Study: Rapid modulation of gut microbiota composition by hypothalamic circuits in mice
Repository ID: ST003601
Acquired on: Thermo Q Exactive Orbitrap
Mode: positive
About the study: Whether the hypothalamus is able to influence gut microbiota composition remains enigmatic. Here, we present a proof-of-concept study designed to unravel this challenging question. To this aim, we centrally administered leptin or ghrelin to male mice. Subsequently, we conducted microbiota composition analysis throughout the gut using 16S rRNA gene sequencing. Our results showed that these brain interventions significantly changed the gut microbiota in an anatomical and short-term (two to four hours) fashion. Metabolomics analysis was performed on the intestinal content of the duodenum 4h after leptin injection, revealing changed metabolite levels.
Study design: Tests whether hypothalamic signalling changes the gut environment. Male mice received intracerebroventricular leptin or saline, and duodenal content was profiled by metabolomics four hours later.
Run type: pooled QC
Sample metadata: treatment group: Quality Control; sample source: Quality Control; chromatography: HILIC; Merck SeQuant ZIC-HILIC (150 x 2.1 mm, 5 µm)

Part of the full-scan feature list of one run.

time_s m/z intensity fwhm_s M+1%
510 530.2972 3.0e5 19 -
510 197.0009 2.0e5 29 -
513 104.1000 1.3e6 22 -
513 87.0998 1.2e6 9 -
513 243.1835 8.1e5 13 -
513 209.0922 5.0e5 9 -
513 83.0546 1.3e5 42 -
516 74.0964 1.3e6 19 -
516 132.1426 1.2e6 9 -
516 240.1017 1.2e6 10 -
516 263.1388 1.1e6 16 -
516 385.2446 6.6e5 16 -
516 133.1037 5.0e5 22 -
516 429.2706 4.6e5 22 -
516 102.0663 2.7e5 51 -
516 534.3288 1.4e5 26 -
516 89.5068 8.6e4 42 -
519 182.9851 1.4e6 25 -
519 118.0651 1.2e6 13 -
519 811.6681 1.0e6 10 -
519 130.1591 1.0e6 138 -
519 110.0200 9.0e5 42 -
519 146.9804 7.2e5 29 -
519 112.0506 6.1e5 13 -
519 360.2123 3.4e5 13 -
519 142.1227 3.3e5 23 -
519 320.1632 3.1e5 19 -
519 326.2071 2.9e5 19 -
519 88.1120 2.7e5 35 -
519 785.5868 1.7e5 13 -
519 200.1645 1.5e5 23 -
519 73.0761 1.2e5 16 -
522 470.2970 1.2e6 13 -
522 247.1107 9.0e5 10 -
522 67.0418 5.3e5 52 -
522 759.6349 3.0e5 16 -
522 831.6927 2.1e5 10 -
522 445.2651 1.2e5 13 -
526 237.0867 1.3e6 13 -
526 701.5587 1.2e6 10 -
526 161.0919 1.2e6 13 -
526 403.2546 9.7e5 16 18
526 138.1219 7.7e5 22 -
526 141.1234 6.3e5 13 -
526 312.1913 5.6e5 20 -
526 389.2390 5.1e5 13 -
526 717.5897 4.8e5 10 -
526 302.1496 4.1e5 13 -
526 732.6090 4.0e5 10 -
526 132.1117 3.3e5 13 -
526 146.1106 3.2e5 13 -
526 162.0582 9.3e4 78 -
526 377.3242 8.2e4 78 -
529 345.2130 7.3e5 16 -
529 150.0774 6.8e5 13 -
529 173.1285 6.4e5 13 -
529 300.1916 5.4e5 19 13
529 442.2660 4.5e5 19 -
529 359.2284 4.4e5 29 -
529 231.1701 4.2e5 13 -
529 184.0723 3.7e5 23 -
529 415.2547 3.5e5 16 -
529 147.1147 3.4e5 13 -
529 134.1175 2.8e5 26 -
529 131.1180 1.8e5 19 -
529 87.0440 1.8e5 26 -
529 184.0648 1.5e5 13 -
529 182.0481 1.1e5 16 -
529 210.1124 7.9e4 36 -
529 256.1753 7.3e4 78 -
529 109.0715 5.3e4 33 -
532 61.0399 9.1e5 16 -
532 144.0808 7.1e5 16 -
532 130.1087 7.0e5 23 -
532 88.0756 4.9e5 32 -
532 235.1109 4.6e5 16 -
532 146.1236 4.2e5 13 -
532 126.0661 3.8e5 20 -
532 560.3079 2.7e5 16 -
532 403.2004 2.0e5 13 -
532 330.2019 1.9e5 10 -
532 69.0448 1.8e5 20 -
532 359.1030 1.6e5 20 -
532 431.2496 1.5e5 23 -
532 195.1227 1.3e5 26 -
532 165.1022 6.4e4 46 -
535 480.3446 1.2e6 10 -
535 83.0578 5.2e5 16 -
535 72.0808 5.0e5 16 -
535 132.1382 3.4e5 13 -
535 391.2004 1.8e5 13 -
535 112.0757 1.5e5 26 -
535 240.1088 8.0e4 20 -
539 176.1281 4.8e5 20 -
539 417.2342 2.6e5 16 -
539 114.0550 2.4e5 16 -
539 346.1970 2.0e5 13 -
539 85.0671 1.0e5 128 -
539 86.0236 4.8e4 33 -
539 83.0726 4.7e4 16 -
